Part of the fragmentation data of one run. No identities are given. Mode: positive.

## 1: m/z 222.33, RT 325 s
58.12: 9
91.14: 7
112.08: 4
119.17: 10
135.18: 7
150.28: 5
162.29: 11
163.20: 5
178.30: 7
190.31: 24
204.34: 8
222.33: 19
222.37: 100
222.41: 10

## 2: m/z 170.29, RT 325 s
55.11: 100
57.13: 22
67.12: 20
79.13: 39
81.15: 18
83.17: 54
93.16: 14
97.20: 57
107.19: 54
124.24: 36
125.22: 51
135.21: 21
142.26: 24
170.29: 52

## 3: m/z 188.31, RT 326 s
55.11: 33
57.13: 7
67.12: 10
79.13: 16
83.17: 26
97.20: 35
107.19: 35
124.24: 15
125.22: 36
135.21: 19
142.26: 22
152.26: 18
153.24: 18
170.29: 100

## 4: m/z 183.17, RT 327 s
73.01: 16
99.14: 11
111.17: 32
114.08: 66
119.09: 29
123.20: 13
132.11: 32
142.12: 13
142.26: 12
155.14: 13
160.13: 11
168.29: 66
173.54: 14
183.33: 100

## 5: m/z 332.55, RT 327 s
109.21: 8
149.21: 58
150.21: 8
158.25: 23
173.54: 7
173.55: 7
256.42: 7
265.41: 9
272.47: 7
274.45: 9
296.49: 18
314.52: 60
332.51: 14
332.55: 100

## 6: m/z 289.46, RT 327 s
69.14: 5
84.13: 36
86.18: 100
116.19: 4
144.21: 15
146.26: 78
184.32: 4
212.34: 10
272.42: 13
289.46: 15

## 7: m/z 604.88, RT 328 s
125.22: 4
145.19: 3
189.30: 14
227.35: 49
228.36: 6
245.38: 100
246.39: 14
263.41: 7
407.59: 4

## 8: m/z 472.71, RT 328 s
109.21: 8
155.26: 36
173.29: 34
173.54: 6
173.55: 6
229.37: 15
275.42: 100
276.43: 15
293.45: 18

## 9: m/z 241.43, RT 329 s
81.15: 7
95.18: 15
101.21: 100
123.20: 15
132.11: 12
141.23: 12
150.13: 8
160.13: 6
173.54: 9
178.16: 8
201.19: 4
207.27: 5
223.35: 3
241.43: 51

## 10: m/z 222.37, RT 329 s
58.12: 7
91.14: 5
92.14: 3
112.08: 4
119.17: 8
135.18: 5
150.28: 8
163.20: 4
176.32: 5
178.30: 6
204.34: 27
222.33: 19
222.37: 100
222.41: 4

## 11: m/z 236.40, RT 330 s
110.07: 6
120.20: 6
127.10: 3
154.10: 3
155.12: 3
173.15: 5
173.54: 6
190.31: 14
190.35: 5
195.28: 9
218.33: 11
218.37: 34
236.36: 20
236.40: 100

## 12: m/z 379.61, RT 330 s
71.16: 6
105.14: 5
173.54: 6
173.55: 4
204.28: 4
232.31: 72
233.31: 8
250.33: 100
251.34: 14
379.55: 4

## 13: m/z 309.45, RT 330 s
84.13: 18
120.20: 100
121.18: 7
121.20: 5
130.18: 5
131.18: 4
163.24: 4
180.28: 73
181.28: 4
186.28: 8
232.33: 3
292.41: 7
309.45: 7

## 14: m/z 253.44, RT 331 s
59.11: 4
122.18: 3
126.14: 6
165.30: 25
166.31: 18
173.54: 6
193.36: 21
198.28: 15
207.36: 4
235.39: 26
235.41: 20
236.36: 3
253.41: 59
253.44: 100

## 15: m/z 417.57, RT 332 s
97.20: 9
125.22: 16
153.24: 11
155.16: 6
171.27: 11
189.30: 14
201.31: 15
227.35: 24
245.38: 100
246.39: 9
307.40: 8
363.48: 6
381.51: 15
401.62: 12

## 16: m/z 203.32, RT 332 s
55.11: 17
71.13: 14
76.10: 13
83.17: 21
121.16: 88
162.22: 4
173.54: 5
173.55: 8
203.32: 100

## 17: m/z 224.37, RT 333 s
57.13: 4
58.12: 4
86.12: 16
93.16: 4
114.08: 4
126.19: 21
168.25: 100
224.35: 6
224.37: 47

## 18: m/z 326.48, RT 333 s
80.13: 20
95.18: 14
140.21: 13
156.29: 21
161.26: 14
166.25: 12
175.29: 15
202.32: 13
207.34: 21
234.38: 11
248.37: 11
280.43: 100
326.48: 78
326.57: 17

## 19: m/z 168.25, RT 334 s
56.11: 4
58.12: 20
69.08: 6
83.14: 7
84.13: 2
85.14: 5
86.12: 38
102.16: 6
109.15: 13
111.14: 3
126.19: 43
168.25: 100
168.30: 4
168.32: 4

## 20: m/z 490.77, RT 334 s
87.13: 27
89.15: 73
100.21: 7
103.14: 100
131.20: 13
133.22: 54
147.21: 16
173.54: 23
175.27: 7
177.29: 19
235.35: 9
473.73: 60
474.73: 20
490.77: 16

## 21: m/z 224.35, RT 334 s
57.13: 4
58.12: 4
86.12: 16
93.16: 4
114.08: 5
126.19: 21
168.25: 100
224.35: 5
224.37: 44

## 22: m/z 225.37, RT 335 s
57.13: 6
58.12: 6
86.12: 25
118.10: 9
126.19: 21
127.20: 18
168.25: 76
169.25: 21
169.26: 100
193.32: 9
207.39: 6
225.35: 12
225.38: 75
225.42: 13

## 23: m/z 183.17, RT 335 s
73.01: 16
114.08: 100
119.09: 46
123.20: 15
132.10: 65
140.21: 20
142.10: 11
142.12: 30
155.14: 18
160.13: 14
165.25: 14
173.54: 34
183.28: 14
183.37: 17

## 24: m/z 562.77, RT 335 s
121.22: 9
163.27: 9
173.54: 12
173.55: 13
227.35: 16
245.38: 53
246.39: 9
283.43: 24
301.46: 100
302.47: 28
491.64: 7
527.70: 28
528.71: 12
545.85: 7

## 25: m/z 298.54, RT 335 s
59.11: 3
72.15: 2
85.16: 4
95.18: 2
128.20: 4
129.23: 8
149.26: 2
170.32: 10
173.54: 11
173.55: 2
254.47: 15
298.48: 3
298.50: 2
298.54: 100

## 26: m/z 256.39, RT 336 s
84.14: 6
90.88: 6
108.19: 6
114.20: 6
173.54: 13
175.27: 11
209.27: 11
212.35: 16
238.36: 8
256.39: 100
256.42: 13
256.44: 14
256.46: 5
256.52: 34

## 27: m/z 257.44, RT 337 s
81.67: 6
85.16: 28
114.20: 8
137.23: 6
155.65: 7
173.55: 18
175.27: 6
189.84: 7
211.39: 11
239.35: 7
239.41: 7
257.39: 18
257.44: 100
257.52: 6

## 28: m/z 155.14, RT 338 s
55.11: 13
69.14: 9
73.01: 42
73.15: 43
91.04: 25
95.14: 9
95.18: 8
97.16: 7
109.21: 7
114.08: 47
114.20: 52
132.11: 8
155.22: 7
155.31: 100

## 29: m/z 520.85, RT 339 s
87.13: 8
89.15: 100
90.15: 5
131.20: 4
133.22: 89
134.22: 6
177.29: 24
178.29: 3
221.36: 4
283.46: 4
459.74: 5
503.81: 61
504.81: 26
520.85: 22

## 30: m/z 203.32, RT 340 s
55.11: 16
71.13: 15
76.10: 16
83.17: 24
121.16: 100
173.55: 6
203.32: 93

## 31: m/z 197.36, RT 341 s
70.13: 20
91.04: 4
95.15: 4
97.17: 12
114.08: 7
116.08: 4
119.20: 4
132.10: 5
133.23: 5
137.20: 3
165.30: 5
173.54: 8
179.33: 17
197.36: 100

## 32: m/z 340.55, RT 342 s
81.15: 19
86.18: 15
117.17: 19
147.81: 14
161.16: 14
173.54: 26
173.55: 25
204.26: 14
225.34: 48
265.43: 16
277.47: 22
289.36: 19
305.50: 97
323.52: 100

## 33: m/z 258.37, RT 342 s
56.97: 1
104.69: 1
173.54: 4
212.32: 2
214.33: 27
223.39: 1
240.34: 10
258.37: 100
258.39: 1
258.40: 2
258.43: 1
258.44: 3
258.46: 3

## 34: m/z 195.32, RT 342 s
73.01: 18
89.15: 54
91.04: 10
110.07: 15
114.08: 60
132.10: 15
133.22: 14
138.20: 29
173.54: 10
177.32: 100
195.28: 40
195.31: 18
195.34: 34
195.35: 13

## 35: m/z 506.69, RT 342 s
83.17: 4
111.19: 7
139.21: 4
157.24: 9
173.54: 7
175.27: 9
189.30: 30
213.32: 11
231.35: 6
245.38: 100
246.39: 16
263.41: 4
471.62: 18
472.62: 9

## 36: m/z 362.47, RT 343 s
144.30: 2
173.54: 10
184.48: 3
232.31: 19
239.64: 2
239.95: 3
245.28: 3
250.33: 15
263.03: 3
302.39: 4
312.30: 3
362.47: 100
362.56: 9
362.59: 3

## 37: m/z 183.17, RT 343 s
57.00: 15
73.01: 15
101.06: 11
114.08: 100
119.09: 35
123.20: 14
125.20: 10
132.11: 17
142.10: 18
142.12: 13
160.13: 9
183.29: 32
183.33: 18
183.37: 12

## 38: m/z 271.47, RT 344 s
67.12: 1
99.19: 28
109.21: 2
225.42: 16
271.38: 13
271.47: 100

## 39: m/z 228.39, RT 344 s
70.13: 23
95.18: 10
115.09: 7
120.09: 28
126.14: 21
164.10: 12
164.13: 9
168.30: 57
212.32: 7
228.26: 8
228.34: 10
228.36: 17
228.39: 100
228.46: 24

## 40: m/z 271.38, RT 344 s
99.19: 27
109.21: 2
210.29: 1
225.33: 1
225.42: 17
271.38: 25
271.47: 100

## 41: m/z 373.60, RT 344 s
72.15: 6
96.18: 5
114.20: 58
115.21: 5
132.23: 9
173.54: 12
176.27: 6
228.39: 100
229.39: 16
245.43: 4
355.58: 24
356.58: 5
373.50: 4
373.60: 23

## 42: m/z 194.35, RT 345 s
133.22: 11
135.18: 5
166.29: 4
176.32: 100
194.31: 7
194.35: 14

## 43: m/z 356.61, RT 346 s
68.65: 1
73.14: 1
85.16: 3
100.17: 2
115.19: 2
173.54: 3
184.33: 11
257.44: 2
285.50: 1
310.56: 11
311.56: 1
356.54: 2
356.61: 100
356.65: 2

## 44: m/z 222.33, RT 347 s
58.12: 11
91.14: 7
112.08: 6
118.16: 3
119.17: 12
135.18: 9
140.10: 4
151.21: 7
163.20: 4
178.30: 9
204.34: 5
222.33: 23
222.37: 100
222.41: 7

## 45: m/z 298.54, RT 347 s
85.16: 6
95.18: 3
114.20: 7
147.25: 2
173.54: 6
173.55: 5
185.35: 7
198.36: 12
221.37: 2
257.44: 2
263.39: 3
298.44: 3
298.50: 3
298.54: 100

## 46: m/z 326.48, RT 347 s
74.10: 37
95.11: 32
95.18: 45
96.18: 29
99.08: 64
161.26: 39
173.55: 59
203.33: 30
204.31: 38
233.27: 46
249.38: 37
251.30: 34
267.41: 29
281.44: 100

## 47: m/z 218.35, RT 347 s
95.18: 13
97.16: 41
113.21: 18
115.19: 9
143.21: 4
155.26: 100
201.31: 12

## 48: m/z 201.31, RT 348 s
67.12: 3
69.14: 7
71.12: 11
73.14: 7
95.18: 28
97.16: 100
113.21: 42
115.19: 40
123.20: 4
137.23: 6
143.21: 10
155.26: 77
201.34: 18

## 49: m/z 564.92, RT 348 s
87.13: 9
89.15: 100
90.15: 5
131.20: 5
133.22: 91
134.22: 8
173.54: 4
175.27: 4
177.29: 27
221.36: 6
503.81: 4
547.88: 56
548.88: 25
564.92: 32

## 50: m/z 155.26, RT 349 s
67.12: 12
69.14: 5
71.12: 8
73.01: 7
73.15: 9
79.13: 4
91.04: 5
95.18: 23
97.16: 100
113.21: 44
114.08: 7
114.20: 10
155.26: 11
155.31: 14

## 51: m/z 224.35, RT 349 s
58.12: 15
79.13: 20
91.14: 10
93.16: 65
114.08: 61
121.18: 25
132.11: 33
142.10: 21
155.14: 14
160.13: 33
165.22: 38
183.17: 11
224.32: 24
224.35: 100

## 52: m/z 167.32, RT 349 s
57.09: 2
79.13: 3
81.15: 4
83.14: 3
85.04: 13
93.16: 2
96.16: 11
103.07: 2
107.19: 9
109.17: 4
121.22: 2
149.24: 8
167.27: 7
167.32: 100

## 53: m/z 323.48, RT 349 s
84.13: 24
120.20: 100
121.18: 8
121.20: 5
131.18: 4
144.21: 10
163.24: 4
180.28: 78
181.28: 5
186.28: 5
246.36: 7
306.44: 10
323.48: 7

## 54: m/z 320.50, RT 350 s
84.13: 22
120.20: 100
121.18: 8
131.18: 4
144.21: 8
163.24: 5
180.28: 85
186.28: 5
246.36: 5
306.44: 9

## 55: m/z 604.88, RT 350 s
111.19: 4
139.21: 5
157.24: 5
173.54: 17
175.27: 4
189.30: 17
213.32: 7
231.35: 3
245.38: 100
246.39: 13
263.41: 11

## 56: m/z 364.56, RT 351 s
75.12: 7
89.15: 7
121.22: 6
123.20: 37
137.23: 7
147.23: 9
165.25: 100
166.26: 10
170.29: 17
173.54: 15
183.28: 40
364.54: 7
364.57: 15
364.62: 7

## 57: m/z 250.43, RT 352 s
134.23: 8
158.25: 3
164.31: 3
172.28: 4
173.54: 2
186.31: 72
204.14: 2
214.37: 77
227.18: 3
232.31: 5
232.40: 35
250.39: 8
250.43: 100

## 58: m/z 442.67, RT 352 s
97.20: 4
125.22: 8
171.27: 5
189.30: 23
227.35: 63
228.36: 7
245.38: 100
246.39: 10
263.41: 3

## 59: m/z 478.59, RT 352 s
173.54: 8
173.55: 18
198.23: 34
242.26: 10
243.27: 8
261.30: 43
286.33: 44
287.34: 8
299.35: 17
304.36: 9
316.37: 100
317.38: 29
461.57: 16
478.59: 17

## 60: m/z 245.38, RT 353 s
55.11: 60
57.09: 22
67.12: 20
83.17: 36
97.20: 100
107.19: 26
125.22: 93
168.27: 15
171.27: 47
177.15: 17
189.30: 71
227.35: 26
245.38: 96
245.41: 15

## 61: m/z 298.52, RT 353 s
59.11: 100
103.18: 45
147.25: 53
165.28: 6
173.54: 8
205.35: 4
281.47: 19
298.51: 11

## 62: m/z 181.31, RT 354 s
56.11: 9
57.99: 11
84.13: 18
99.06: 14
107.19: 3
108.19: 7
117.09: 40
126.22: 7
136.21: 8
140.13: 13
164.23: 29
173.54: 3
181.31: 100
181.35: 4

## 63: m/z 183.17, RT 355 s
57.00: 19
59.99: 9
73.01: 11
101.06: 7
114.08: 100
119.09: 39
123.20: 18
132.11: 17
137.23: 8
142.10: 20
142.12: 17
142.26: 10
165.25: 8
183.37: 10

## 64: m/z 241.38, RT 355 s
71.12: 18
83.13: 4
99.14: 100
107.19: 23
115.24: 26
125.22: 31
127.20: 3
132.11: 6
143.25: 4
150.13: 4
173.54: 6
178.16: 6
241.43: 25

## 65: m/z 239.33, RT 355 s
89.15: 24
107.19: 17
108.20: 11
134.24: 15
136.25: 13
139.26: 25
173.54: 16
179.28: 21
180.29: 43
197.31: 27
198.32: 95
239.33: 82
239.36: 14
239.41: 100

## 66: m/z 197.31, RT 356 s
55.99: 19
74.17: 72
83.17: 11
93.16: 11
97.06: 16
100.17: 17
111.19: 14
115.09: 41
121.18: 10
136.08: 18
139.21: 100
159.12: 17
167.24: 50
173.54: 9

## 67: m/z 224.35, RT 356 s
58.12: 14
79.13: 17
91.14: 12
93.16: 57
114.08: 69
121.18: 23
132.11: 33
142.10: 23
155.14: 12
160.13: 38
165.22: 44
183.17: 11
224.35: 100
224.41: 17

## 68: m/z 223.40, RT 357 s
57.00: 6
72.15: 5
93.16: 16
98.07: 10
114.08: 88
121.18: 7
132.10: 14
142.10: 45
152.25: 13
156.13: 5
160.13: 20
165.22: 8
223.37: 7
223.40: 100

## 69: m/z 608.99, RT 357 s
87.13: 12
89.15: 100
90.15: 3
131.20: 5
133.22: 84
134.22: 5
173.54: 15
177.29: 24
221.36: 5
283.46: 4
309.50: 4
591.95: 59
592.95: 18
608.99: 31

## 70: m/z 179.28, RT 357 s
55.99: 31
107.19: 19
115.09: 50
121.22: 14
133.23: 73
138.12: 20
161.26: 15
162.29: 17
173.54: 27
179.24: 61
179.28: 100
179.30: 41
179.33: 65
179.34: 35

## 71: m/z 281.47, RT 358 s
59.11: 100
70.13: 4
99.14: 10
103.18: 31
147.25: 25
173.54: 5
263.39: 3
263.47: 4
264.42: 3
281.38: 6
281.41: 23
281.46: 36
281.50: 6

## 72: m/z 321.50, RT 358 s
229.36: 13
289.44: 100
290.45: 11
321.50: 43

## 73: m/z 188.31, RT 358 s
55.07: 7
55.11: 51
69.14: 29
83.17: 100
86.18: 7
93.16: 13
110.21: 12
111.19: 64
128.23: 29
138.23: 15
139.21: 73
156.26: 89
157.24: 15
174.29: 28

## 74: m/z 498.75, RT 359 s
121.22: 4
135.25: 4
163.27: 7
181.30: 4
227.35: 8
245.38: 32
246.39: 6
265.41: 7
283.43: 34
284.44: 5
301.46: 100
302.47: 20
319.49: 11
320.50: 3

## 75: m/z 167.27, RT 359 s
79.13: 29
81.15: 25
85.04: 12
91.14: 9
93.16: 19
105.17: 13
107.19: 100
109.17: 36
121.22: 28
149.21: 8
149.24: 53
167.24: 7
167.27: 44
167.32: 15

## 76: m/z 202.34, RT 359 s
79.13: 4
81.15: 6
93.16: 6
105.17: 4
107.19: 37
109.17: 14
121.22: 19
131.22: 5
139.25: 6
149.24: 36
167.27: 100
185.30: 12
202.32: 4
202.36: 14

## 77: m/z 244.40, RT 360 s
69.14: 44
86.18: 58
100.14: 100
110.21: 12
115.09: 14
133.11: 10
146.26: 27
168.27: 92
173.54: 17
177.15: 28
205.17: 8
209.34: 8
228.35: 60
228.36: 8

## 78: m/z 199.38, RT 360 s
55.11: 1
55.99: 8
73.01: 1
74.17: 9
91.04: 1
97.06: 5
100.17: 2
108.06: 2
115.09: 15
115.20: 13
136.08: 7
159.12: 6
173.54: 1
199.38: 100

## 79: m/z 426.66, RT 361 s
71.16: 11
81.11: 10
85.19: 15
101.16: 21
109.21: 35
111.15: 19
129.18: 22
155.26: 92
173.29: 100
173.54: 28
229.37: 88
299.45: 61
300.45: 11
317.47: 38

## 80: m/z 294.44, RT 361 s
137.20: 2
164.31: 2
173.54: 3
173.55: 4
192.33: 2
248.41: 2
253.36: 2
258.44: 2
276.43: 6
276.47: 4
294.44: 100
294.46: 27
294.48: 4
294.50: 12

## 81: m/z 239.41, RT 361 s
89.15: 15
95.14: 8
125.23: 6
165.30: 8
173.54: 9
179.28: 6
179.33: 14
180.29: 7
198.32: 12
207.35: 41
221.38: 11
239.36: 7
239.41: 100
239.45: 9

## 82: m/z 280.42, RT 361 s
58.12: 38
173.54: 2
195.28: 40
196.29: 2
219.27: 2
220.28: 4
262.44: 2
280.37: 13
280.42: 100
280.47: 4

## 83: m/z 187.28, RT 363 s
67.12: 6
79.13: 6
81.15: 51
83.17: 4
88.11: 11
91.14: 6
109.17: 87
111.15: 5
127.20: 6
137.20: 100
155.22: 5
169.25: 4
173.55: 5
187.31: 5

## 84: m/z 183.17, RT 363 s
57.00: 21
59.99: 8
73.01: 13
91.04: 14
101.06: 12
114.08: 100
119.09: 35
123.20: 11
132.11: 21
142.10: 22
142.12: 16
173.54: 9
183.28: 9
183.37: 43

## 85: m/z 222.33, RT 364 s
58.12: 42
91.14: 33
112.08: 15
118.16: 10
119.17: 43
135.18: 27
158.13: 12
163.20: 17
178.30: 41
190.31: 27
204.38: 10
222.33: 100
222.37: 88
222.41: 61

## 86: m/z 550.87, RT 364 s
77.08: 12
95.11: 23
121.15: 12
145.21: 22
147.19: 100
173.54: 12
173.55: 20
189.28: 8
191.26: 31
235.33: 19
377.39: 6
497.77: 31
498.77: 18
550.87: 6

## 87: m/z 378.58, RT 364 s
71.16: 8
110.95: 4
138.23: 5
173.55: 6
174.24: 18
190.29: 6
192.27: 100
193.27: 8
232.31: 84
250.33: 98
306.43: 4
337.44: 7
378.58: 85
378.61: 12

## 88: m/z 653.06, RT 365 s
87.13: 16
89.15: 100
131.20: 5
133.22: 86
134.22: 5
163.66: 4
173.54: 28
175.27: 6
177.29: 26
221.36: 7
233.32: 4
636.02: 48
637.02: 17
653.06: 39

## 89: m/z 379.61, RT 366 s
71.16: 9
97.16: 4
105.14: 5
146.84: 4
146.85: 7
146.86: 4
176.24: 3
194.27: 14
232.31: 84
233.31: 16
250.33: 100
251.34: 18
343.47: 4
379.60: 5

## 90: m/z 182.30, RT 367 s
68.12: 9
82.15: 57
83.16: 10
91.14: 18
108.19: 12
114.08: 23
117.09: 10
119.17: 14
122.22: 11
140.13: 13
150.24: 20
173.54: 14
182.30: 100
182.35: 74

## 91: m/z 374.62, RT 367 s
88.16: 8
156.26: 11
166.29: 12
184.32: 55
216.37: 96
234.38: 12
240.40: 8
242.42: 11
266.44: 13
284.47: 28
302.50: 26
338.57: 8
356.60: 10
374.62: 100

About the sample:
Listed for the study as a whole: Synechococcus, environmental samples
Instrument: Orbitrap ID-X
Sample: extract: PPL solid-phase extraction; method: Orbitrap ID-X, positive mode, MS2; material: algal extract
Study: DOM Interlab-LCMS 2021 - lab13
Tags: DOM, Interlab study
